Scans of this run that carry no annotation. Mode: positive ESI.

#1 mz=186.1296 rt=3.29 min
peak_list:
  186.1281: 1000
  145.1034: 695
  163.1165: 463
  114.9697: 279
  145.9398: 250
  164.1183: 216
  144.9566: 210
  111.0820: 198
  182.0291: 190
  158.1250: 187
  163.1482: 184
  143.9990: 167
  180.1149: 147
  127.0914: 132
  167.1033: 106
  154.8899: 52

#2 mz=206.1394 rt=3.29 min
peak_list:
  206.1412: 1000
  189.0408: 157
  203.0179: 155
  186.9661: 153
  167.0375: 145
  187.1156: 137
  188.1351: 56

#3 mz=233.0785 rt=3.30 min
peak_list:
  233.0774: 1000
  170.1143: 255
  208.9559: 236
  166.9956: 206
  223.0618: 180
  200.8325: 170
  209.9358: 66
  214.0319: 35

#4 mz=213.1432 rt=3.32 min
peak_list:
  129.0445: 1000
  197.1779: 763
  84.9571: 636
  179.1013: 610
  149.9410: 559
  131.9263: 407
  111.0365: 314
  109.0915: 237
  143.9984: 212
  165.0800: 161
  195.1673: 119

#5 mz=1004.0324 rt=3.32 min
peak_list:
  943.9752: 1000
  945.0094: 281
  333.0701: 232
  651.9207: 223
  184.1602: 214
  311.0772: 199
  86.9067: 179
  946.0269: 158
  326.1629: 147
  592.8646: 147
  647.0241: 132
  355.0386: 130
  544.9630: 121
  740.9016: 121
  123.0422: 116
  867.3427: 105
  559.9482: 103
  209.1017: 100

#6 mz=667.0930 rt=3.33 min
peak_list:
  622.0218: 1000
  623.0623: 238
  361.0013: 183
  476.0223: 176
  290.9964: 152
  652.5114: 135
  549.0011: 113
  393.9865: 110
  505.3058: 110
  411.9958: 109
  297.1625: 106
  287.9450: 103
  333.0602: 103
  455.9886: 93
  472.8029: 91
  422.8360: 84
  651.8708: 84
  250.9121: 83

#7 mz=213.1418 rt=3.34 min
peak_list:
  213.1412: 1000
  195.1309: 128
  145.0522: 67
  155.1157: 61
  127.0283: 60
  125.9927: 57
  131.9262: 46
  149.9375: 40
  143.9973: 37
  200.1012: 36
  196.1352: 30
  197.1161: 20
  197.1397: 12

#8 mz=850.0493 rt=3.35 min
peak_list:
  807.9889: 1000
  850.0495: 298
  809.0142: 186
  393.1664: 140
  589.9850: 140
  693.9738: 119
  202.1231: 117
  692.9543: 116
  656.9854: 114
  496.7207: 112
  825.9899: 112
  792.5576: 110
  575.7823: 107
  563.9780: 103
  706.7764: 103
  454.8025: 97
  655.9544: 97
  567.6516: 93

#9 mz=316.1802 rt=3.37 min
peak_list:
  163.0731: 1000
  239.1259: 431
  177.0857: 243
  240.1279: 120
  209.1042: 93
  109.0166: 83
  177.1137: 83
  241.1237: 74
  259.0417: 67
  178.0604: 60
  154.0417: 59
  207.0254: 59
  283.1549: 54
  216.0473: 52
  164.0628: 51
  207.0820: 51
  289.0600: 43
  264.0826: 31

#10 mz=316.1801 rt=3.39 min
peak_list:
  163.0718: 1000
  239.1238: 645
  207.0984: 149
  240.1264: 140
  164.0798: 56
  209.1136: 49
  193.0030: 37
  216.9684: 37
  86.0950: 31
  177.0947: 31

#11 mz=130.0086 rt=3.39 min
peak_list:
  120.0237: 1000
  130.0075: 984
  111.9665: 557
  113.0559: 548
  124.9996: 516

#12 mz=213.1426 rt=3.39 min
peak_list:
  213.1435: 1000
  181.1131: 143
  118.9226: 132
  143.9845: 115
  151.0682: 82
  197.1293: 77
  195.1498: 59
  197.2315: 22

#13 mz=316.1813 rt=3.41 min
peak_list:
  239.1240: 1000
  163.0729: 799
  240.1261: 157
  207.0976: 143
  87.0776: 135
  177.0908: 135
  164.9368: 127
  107.0734: 112
  88.9526: 100
  297.1220: 97
  164.0710: 92
  225.1347: 82
  209.1069: 78
  171.0831: 75
  314.0759: 74
  292.0351: 73
  208.0901: 72
  173.0945: 65

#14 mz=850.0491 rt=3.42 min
peak_list:
  807.9976: 1000
  809.0095: 668
  563.9603: 434
  695.8714: 259
  622.7155: 210
  228.1181: 205
  290.9293: 200
  359.9683: 198
  482.4932: 190
  675.9942: 183
  291.9476: 181
  245.1335: 178
  696.0084: 178
  657.0736: 161
  676.9773: 161
  337.1611: 151
  464.9381: 144
  844.4442: 141

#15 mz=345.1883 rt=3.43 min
peak_list:
  207.0992: 1000
  177.0878: 848
  239.1236: 662
  163.0739: 375
  269.1375: 308
  283.1513: 155
  90.9789: 139
  329.1909: 134
  209.1092: 133
  315.1735: 130
  259.0952: 114
  208.0943: 108
  151.9844: 80
  236.8960: 80
  301.1666: 70
  323.9927: 63
  251.1216: 52
  316.2270: 31

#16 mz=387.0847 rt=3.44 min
peak_list:
  387.0851: 1000
  139.0242: 178
  167.0197: 109
  166.0306: 90
  351.0476: 90
  385.0524: 79
  196.0494: 77
  287.9673: 73
  107.0494: 71
  305.1787: 57
  204.0887: 53
  257.0647: 52
  151.0197: 51
  383.1635: 49
  108.9999: 44
  131.0602: 44
  350.0547: 44
  155.0147: 42

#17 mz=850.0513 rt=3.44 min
peak_list:
  808.0004: 1000
  850.0472: 413
  808.8541: 330
  299.9288: 297
  791.6768: 297
  593.9777: 263
  760.9481: 263
  462.9890: 253
  751.7171: 237
  228.1181: 230
  296.9384: 223
  698.1586: 220
  311.0642: 217
  465.9097: 210
  809.0310: 210
  450.9353: 207
  337.1655: 193
  521.9506: 183

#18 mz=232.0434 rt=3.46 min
peak_list:
  167.0150: 1000
  230.0503: 542
  103.0510: 291
  213.0501: 259
  191.8868: 217
  186.0997: 214
  171.0248: 196
  212.0365: 182
  200.0055: 108
  232.0434: 101
  214.0874: 58

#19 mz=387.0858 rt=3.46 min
peak_list:
  387.0865: 1000
  139.0220: 259
  268.1035: 234
  243.0902: 218
  299.1208: 176
  359.3784: 165
  151.0876: 161
  286.0832: 160
  273.1880: 154
  173.0215: 149
  345.1735: 149
  351.2230: 145
  197.1123: 144
  350.0569: 144
  313.8787: 136
  183.0100: 124
  287.0977: 121
  156.1703: 67

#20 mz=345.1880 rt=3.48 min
peak_list:
  163.0721: 1000
  177.0889: 890
  207.0989: 845
  283.1519: 586
  239.1319: 560
  269.1459: 449
  303.0663: 303
  243.0892: 271
  301.1651: 253
  298.0841: 211
  207.9009: 205
  268.8840: 193
  327.2264: 188
  207.0771: 164
  270.1259: 164
  204.9031: 143
  199.1334: 62
  177.0270: 54

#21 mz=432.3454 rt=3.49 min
peak_list:
  432.3506: 1000
  352.1835: 130
  180.9769: 122
  387.3303: 122
  264.9312: 121
  229.0095: 111
  249.1077: 106
  314.0341: 106
  430.3185: 96
  302.0908: 93
  164.9872: 88
  180.0047: 88
  372.1994: 83
  262.0711: 78
  253.1409: 54
  317.1501: 46
  408.2915: 29

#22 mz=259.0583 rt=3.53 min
peak_list:
  170.0171: 1000
  242.1420: 952
  218.9276: 783
  257.2585: 764
  194.9875: 707
  219.9381: 670
  197.1563: 575
  245.0366: 132

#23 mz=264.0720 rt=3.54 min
peak_list:
  246.0589: 1000
  167.0164: 377
  247.0590: 152
  244.0629: 136
  226.0507: 127
  184.0415: 76
  131.0592: 63
  187.0233: 54
  248.0549: 45
  264.0728: 44
  262.0740: 37
  190.1017: 35
  185.0231: 31

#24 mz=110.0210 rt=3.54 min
peak_list:
  98.5099: 1000
  87.0037: 419
  89.5080: 258
  89.4864: 48

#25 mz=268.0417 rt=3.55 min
peak_list:
  268.0426: 1000
  248.0564: 74
  250.0748: 69
  226.0262: 58
  227.1111: 50
  132.0632: 45
  80.9638: 44
  169.0838: 38
  226.9863: 37

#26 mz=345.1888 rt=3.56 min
peak_list:
  163.0713: 1000
  207.0952: 647
  246.0585: 634
  177.0920: 594
  239.1253: 449
  140.0668: 419
  209.1128: 327
  269.1405: 323
  270.1385: 317
  315.1863: 281
  98.0721: 254
  244.0741: 254
  93.0690: 248
  309.2158: 241
  181.1170: 231
  218.9338: 231
  319.9597: 231
  260.8823: 224

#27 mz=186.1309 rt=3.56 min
peak_list:
  186.1277: 1000
  127.0963: 510
  142.0831: 304
  145.1045: 301
  168.0266: 285
  163.1163: 266
  169.0971: 218
  144.0425: 186
  117.0738: 179
  163.0874: 179
  161.9743: 147
  163.8270: 35

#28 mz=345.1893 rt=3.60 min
peak_list:
  207.1021: 1000
  163.0726: 545
  100.0762: 513
  177.0908: 449
  175.0514: 326
  189.0203: 306
  97.9666: 265
  204.0443: 265
  121.1075: 254
  269.1347: 201
  283.1497: 192
  286.9297: 192
  111.0786: 181
  286.1079: 181
  343.3076: 160
  345.1903: 140
  303.1171: 111
  326.3769: 96

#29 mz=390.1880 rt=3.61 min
peak_list:
  177.0877: 1000
  207.0968: 372
  283.1527: 359
  345.1297: 346
  253.1320: 307
  208.1013: 237
  388.2120: 219
  210.0658: 211
  258.0554: 203
  193.0849: 195
  348.1057: 195
  284.1448: 188
  199.0520: 180
  181.0082: 156
  258.9878: 154
  258.8606: 146
  163.0731: 112
  323.1457: 109

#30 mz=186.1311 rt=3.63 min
peak_list:
  163.1131: 1000
  186.1313: 385
  145.1049: 163
  161.9530: 152
  86.9430: 135
  127.0966: 132
  128.0968: 121
  130.9623: 102
  164.1135: 99
  165.1155: 77
  133.1030: 75
  89.0427: 60

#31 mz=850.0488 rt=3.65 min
peak_list:
  808.0073: 1000
  850.0557: 334
  808.9984: 296
  308.9803: 254
  498.0984: 226
  675.9725: 215
  165.0155: 197
  340.9331: 161
  342.2402: 150
  233.1229: 142
  460.7274: 133
  774.6878: 128
  359.9495: 122
  319.9307: 117
  330.9672: 117
  355.9750: 117
  523.2439: 113
  646.7133: 113

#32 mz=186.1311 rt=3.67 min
peak_list:
  163.1125: 1000
  186.1334: 510
  145.1057: 240
  127.0954: 169
  99.0641: 105
  163.9359: 100
  140.0697: 91
  135.0864: 82
  134.9616: 75
  160.9470: 74
  121.0608: 67
  169.1205: 66
  145.9180: 60
  181.1469: 60
  119.9743: 42
  100.9399: 41

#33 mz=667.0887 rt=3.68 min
peak_list:
  622.0285: 1000
  623.0269: 255
  609.3173: 168
  203.9683: 141
  558.0187: 108
  246.9807: 107
  444.0112: 106
  184.9758: 98
  329.9496: 94
  413.9686: 92
  343.1591: 91
  393.9644: 87
  540.0052: 81
  500.1293: 79
  573.0204: 53
  627.3820: 41

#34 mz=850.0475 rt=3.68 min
peak_list:
  808.0031: 1000
  809.0126: 350
  850.0566: 309
  266.1605: 262
  519.9476: 228
  848.4374: 219
  675.9997: 210
  737.4734: 205
  482.9914: 183
  808.0853: 183
  299.9232: 176
  293.8103: 167
  570.5952: 167
  253.0879: 165
  563.9841: 165
  810.0808: 156
  319.9331: 151
  573.2765: 151

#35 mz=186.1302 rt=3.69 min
peak_list:
  163.1164: 1000
  186.1284: 753
  145.1050: 662
  133.0956: 184
  164.1159: 179
  100.0622: 144
  158.1230: 144
  181.1203: 112
  153.9608: 101
  145.1268: 100
  127.0925: 82
  84.9638: 74
  121.0697: 68
  182.9867: 65
  163.1580: 43
  163.0932: 37
  113.9632: 34

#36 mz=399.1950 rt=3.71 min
peak_list:
  337.1587: 1000
  165.0536: 269
  169.1995: 255
  333.0530: 252
  269.1010: 241
  115.9623: 217
  228.1179: 210
  204.9046: 176
  319.8754: 172
  383.0483: 159
  215.0000: 152
  397.2233: 152
  381.2250: 128
  293.0447: 83
  302.7372: 41

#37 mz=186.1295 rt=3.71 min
peak_list:
  163.1135: 1000
  186.1305: 619
  145.1047: 583
  127.0952: 243
  181.9510: 187
  181.1233: 157
  143.9621: 136
  164.1198: 135
  163.9375: 125
  168.1043: 112
  77.0091: 108
  163.0241: 101
  89.0418: 100
  128.0974: 95
  162.8715: 62

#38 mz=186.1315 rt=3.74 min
peak_list:
  163.1145: 1000
  186.1299: 871
  145.1016: 396
  103.0620: 180
  164.1158: 180
  115.0923: 175
  94.0411: 173
  75.0245: 170
  77.0046: 164
  118.9436: 136
  179.9767: 127
  127.0931: 118
  169.1304: 113
  164.0747: 64
  143.9604: 57

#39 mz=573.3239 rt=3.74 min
peak_list:
  207.0996: 1000
  315.1758: 830
  283.1505: 615
  541.2925: 248
  227.1190: 225
  285.1621: 170
  284.1527: 165
  316.1828: 147
  477.2428: 113
  177.0890: 109
  301.1583: 105
  209.0794: 93
  558.3801: 91
  553.0387: 89
  317.1708: 85
  198.9614: 80
  193.0886: 79
  195.0938: 76

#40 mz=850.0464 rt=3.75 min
peak_list:
  807.9964: 1000
  809.0038: 325
  850.0588: 278
  543.9766: 229
  756.0397: 162
  715.1348: 153
  808.9403: 153
  518.9424: 147
  570.0087: 147
  254.9755: 136
  778.9650: 132
  544.9590: 131
  807.8939: 125
  726.3721: 119
  294.9455: 114
  555.0337: 110
  268.8255: 104
  596.6455: 104

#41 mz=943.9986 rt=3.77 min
peak_list:
  943.9869: 1000
  464.8585: 164
  906.8983: 151
  829.5511: 144
  308.9725: 142
  573.0609: 129
  321.2001: 124
  551.9069: 122
  226.0956: 115
  844.5573: 108
  904.9246: 108
  622.0369: 105
  434.0624: 102
  648.7873: 95
  675.9755: 88
  523.9905: 86
  510.0554: 83
  398.8385: 81

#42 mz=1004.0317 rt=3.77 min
peak_list:
  944.0018: 1000
  944.9963: 252
  201.1200: 208
  104.9427: 202
  295.9569: 156
  245.1272: 154
  562.8237: 150
  404.4830: 143
  126.0543: 139
  450.5263: 135
  837.5339: 135
  994.9956: 130
  428.0186: 126
  561.8958: 119
  238.9210: 117
  247.0739: 115
  789.7138: 108
  759.0280: 106

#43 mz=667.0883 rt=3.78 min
peak_list:
  622.0181: 1000
  623.0247: 202
  333.9787: 146
  504.1035: 134
  558.0098: 130
  290.9254: 116
  373.9954: 115
  618.6920: 107
  176.9006: 103
  626.2358: 100
  622.1185: 98
  371.9743: 97
  413.9711: 97
  309.9528: 91
  430.2754: 91
  343.0117: 87
  625.2761: 87
  524.9348: 83

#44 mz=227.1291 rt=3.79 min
peak_list:
  169.0871: 1000
  191.1812: 621
  170.0902: 466
  219.0576: 447
  210.1068: 404
  143.9697: 385
  184.9650: 311
  186.9554: 298
  149.0629: 248
  169.0042: 106

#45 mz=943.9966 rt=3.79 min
peak_list:
  944.0088: 1000
  717.9178: 214
  655.0725: 189
  509.7997: 120
  580.0734: 120
  555.7682: 118
  820.8081: 112
  899.0340: 107
  906.0845: 105
  904.6560: 103
  355.8102: 99
  349.1725: 97
  732.1364: 96
  560.9150: 82
  799.9792: 82
  732.7027: 73
  658.5649: 71
  486.7090: 64

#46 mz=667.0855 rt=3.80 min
peak_list:
  622.0272: 1000
  622.0679: 239
  623.0342: 113
  349.9572: 91
  628.2971: 89
  497.8597: 74
  478.0093: 72
  293.1663: 70
  628.4627: 67
  393.9670: 65
  433.9852: 64
  476.0117: 63
  391.9746: 61
  539.3212: 61
  617.3357: 57
  309.9508: 55
  373.9607: 55
  455.9868: 49

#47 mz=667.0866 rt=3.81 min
peak_list:
  622.0256: 1000
  540.0179: 108
  387.0298: 102
  600.8585: 93
  277.8907: 92
  558.0349: 91
  570.1030: 89
  269.9307: 88
  459.2203: 88
  565.1151: 87
  504.7472: 79
  586.7693: 77
  576.7342: 76
  309.9583: 73
  515.1604: 72
  624.0098: 69
  467.9614: 68
  502.1943: 67

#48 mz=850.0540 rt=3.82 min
peak_list:
  807.9994: 1000
  850.0415: 467
  809.0220: 269
  676.9927: 256
  847.4470: 227
  117.0725: 216
  422.9168: 200
  211.2161: 198
  220.1758: 171
  675.9894: 169
  781.3259: 162
  439.9988: 149
  822.4069: 149
  524.8132: 147
  359.9591: 142
  548.0897: 135
  245.9346: 129
  747.0112: 116

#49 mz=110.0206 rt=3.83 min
peak_list:
  110.0191: 1000
  99.0150: 657
  87.0028: 494
  98.9928: 211

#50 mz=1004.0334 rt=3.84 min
peak_list:
  944.0035: 1000
  359.1729: 227
  454.2561: 215
  938.0023: 215
  944.9911: 202
  812.5772: 197
  773.8347: 195
  721.0117: 174
  644.0500: 170
  813.5534: 148
  946.0110: 144
  336.1893: 142
  467.1185: 133
  695.7053: 127
  716.7521: 127
  684.9756: 124
  803.4391: 114
  656.8644: 112

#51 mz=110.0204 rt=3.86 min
peak_list:
  98.5115: 1000
  90.5140: 244
  89.5071: 239
  87.0037: 176
  99.1583: 61
  89.6111: 46

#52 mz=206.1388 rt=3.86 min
peak_list:
  206.1368: 1000
  165.0911: 146
  175.0991: 136
  134.0248: 131
  166.9647: 120
  177.0908: 102
  189.1206: 98

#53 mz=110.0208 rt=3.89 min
peak_list:
  98.5144: 1000

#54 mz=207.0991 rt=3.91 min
peak_list:
  177.0878: 1000
  150.0772: 105
  188.1264: 81
  170.1200: 80

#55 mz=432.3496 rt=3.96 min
peak_list:
  432.3458: 1000
  111.0834: 148
  414.3301: 139
  336.0063: 120
  347.2970: 116
  396.2211: 106
  204.1736: 103
  225.9958: 97
  186.0347: 78
  351.1789: 77
  363.1919: 77
  430.3270: 52
  246.1888: 48

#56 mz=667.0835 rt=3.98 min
peak_list:
  622.0283: 1000
  623.0252: 214
  429.1906: 115
  394.1351: 108
  336.1257: 93
  479.9970: 93
  563.5602: 89
  295.0886: 83
  262.7729: 80
  352.9506: 80
  413.9952: 78
  425.1223: 78
  244.9175: 76
  541.0065: 73
  374.0176: 68
  284.1424: 66
  414.0293: 66
  418.7065: 65

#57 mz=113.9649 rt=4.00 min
peak_list:
  113.9652: 1000
  99.5053: 322

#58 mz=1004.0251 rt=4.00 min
peak_list:
  943.9923: 1000
  228.1302: 239
  944.9926: 226
  669.1813: 158
  886.7266: 151
  275.0812: 126
  785.3997: 125
  789.6642: 123
  357.2350: 114
  413.2130: 109
  828.2299: 109
  944.2430: 103
  564.2249: 98
  474.1725: 87
  946.0321: 83
  709.9709: 81
  726.0345: 78
  748.7924: 76

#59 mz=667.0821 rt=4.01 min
peak_list:
  622.0311: 1000
  621.9788: 118
  519.1208: 106
  274.0804: 101
  395.8673: 94
  557.9871: 94
  643.0664: 94
  457.9865: 89
  514.8397: 86
  198.8586: 85
  623.0522: 83
  621.4073: 80
  575.9071: 79
  622.0823: 79
  371.9707: 78
  444.2217: 70
  282.8910: 68
  340.0609: 68

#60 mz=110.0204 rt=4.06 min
peak_list:
  98.5118: 1000
  99.0114: 492
  89.5073: 165
  98.5900: 84

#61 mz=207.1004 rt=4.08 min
peak_list:
  191.1253: 1000
  97.9888: 860
  149.9615: 732

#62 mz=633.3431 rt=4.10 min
peak_list:
  207.1000: 1000
  239.1306: 633
  163.0737: 566
  283.1503: 560
  571.2990: 557
  165.0882: 492
  315.1761: 465
  284.1538: 431
  177.0895: 416
  477.2366: 376
  265.7686: 352
  605.3670: 349
  569.2932: 345
  288.1529: 333
  209.1083: 291
  551.2903: 287
  584.3191: 260
  525.2593: 257

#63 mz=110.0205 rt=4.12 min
peak_list:
  87.0043: 1000
  99.0112: 533
  96.0070: 453
  82.9984: 411
  110.0190: 304

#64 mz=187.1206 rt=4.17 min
peak_list:
  187.1180: 1000
  145.1052: 347
  163.9384: 315
  162.9981: 188
  168.1147: 161
  163.1128: 152
  146.9568: 108

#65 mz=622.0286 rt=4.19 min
peak_list:
  622.0308: 1000
  477.9861: 106
  393.9756: 77
  539.9935: 77
  291.9406: 69
  229.9159: 67
  331.9516: 56
  187.1239: 49
  269.9951: 48
  413.9787: 46
  269.9465: 39
  311.9740: 39
  204.9740: 36
  373.9476: 35
  284.1414: 34
  267.9382: 33
  337.8684: 33
  349.9634: 32

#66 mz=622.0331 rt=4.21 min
peak_list:
  622.0304: 1000
  540.0067: 107
  558.0159: 52
  477.9950: 49
  289.9387: 45
  416.9513: 45
  167.0184: 45
  311.9490: 42
  476.0348: 40
  393.9664: 37
  600.6124: 37
  351.9820: 36
  354.9622: 36
  494.0027: 35
  391.9718: 34
  269.9070: 33
  475.9883: 33
  290.9222: 31

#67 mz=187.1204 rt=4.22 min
peak_list:
  144.0633: 1000
  130.0822: 855
  163.1137: 816
  127.0956: 757
  151.9632: 728
  165.1142: 728
  164.0366: 612
  97.1193: 524
  146.0921: 515
  98.8977: 466
  97.1036: 369

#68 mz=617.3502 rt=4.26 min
peak_list:
  585.3233: 1000
  283.1504: 302
  359.2050: 281
  195.1004: 249
  586.3203: 246
  271.1502: 240
  177.0900: 228
  207.0986: 175
  165.0878: 127
  553.3096: 82
  315.1728: 67
  360.2105: 66
  253.1422: 60
  521.2715: 46
  272.1443: 41
  284.1567: 31
  316.1975: 30
  575.1024: 30

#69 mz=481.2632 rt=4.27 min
peak_list:
  283.1511: 1000
  207.1005: 667
  177.0872: 478
  359.1994: 474
  343.1848: 320
  329.2047: 185
  253.1373: 172
  377.2137: 158
  360.2003: 151
  203.0270: 130
  267.1516: 125
  398.7432: 121
  313.2071: 118
  178.0950: 109
  199.0178: 109
  234.0387: 99
  297.1303: 92
  464.9463: 90

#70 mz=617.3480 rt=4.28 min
peak_list:
  585.3228: 1000
  207.0986: 980
  283.1496: 808
  195.0977: 456
  271.1540: 445
  359.2004: 421
  315.1732: 403
  253.1370: 375
  165.0840: 339
  586.3218: 321
  178.0877: 242
  177.0889: 222
  553.3558: 222
  360.1967: 174
  584.3690: 148
  247.9451: 146
  554.2939: 128
  241.1409: 126

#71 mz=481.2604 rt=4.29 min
peak_list:
  207.1008: 1000
  283.1483: 601
  359.1954: 464
  458.0877: 285
  177.0846: 279
  443.0018: 276
  225.0391: 271
  360.2162: 259
  359.2264: 231
  429.5208: 225
  365.0121: 217
  377.2137: 211
  344.1678: 191
  393.2028: 188
  345.0325: 185
  408.0470: 174
  404.8135: 168
  209.1013: 165

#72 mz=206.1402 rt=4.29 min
peak_list:
  206.1408: 1000
  163.0751: 141
  131.9341: 94
  183.9756: 91
  180.1350: 69

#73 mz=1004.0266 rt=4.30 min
peak_list:
  943.9839: 1000
  944.9709: 262
  787.0801: 149
  762.6436: 131
  558.9441: 117
  601.9661: 106
  904.1592: 106
  880.5290: 101
  937.0524: 99
  496.7923: 89
  869.9362: 87
  521.7086: 80
  865.8538: 76
  778.8295: 74
  815.5812: 73
  824.9116: 73
  759.4033: 71
  945.9798: 71

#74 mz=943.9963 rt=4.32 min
peak_list:
  943.9908: 1000
  904.7133: 189
  224.0619: 169
  457.9590: 152
  792.8932: 142
  870.8016: 140
  314.0596: 136
  687.3166: 136
  548.8414: 132
  431.7574: 130
  567.1352: 122
  630.1786: 118
  875.1636: 106
  481.9238: 94
  484.9710: 89
  630.7474: 83
  667.9906: 77
  863.9598: 73

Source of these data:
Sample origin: Homo sapiens
Mass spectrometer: maXis
Material: saliva
Method: C18 reverse phase, ESI positive, maXis
Extract: methanol-water (4:1)
Dentition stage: Mixed
Clinical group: healthy, caries free
Project: Children Saliva
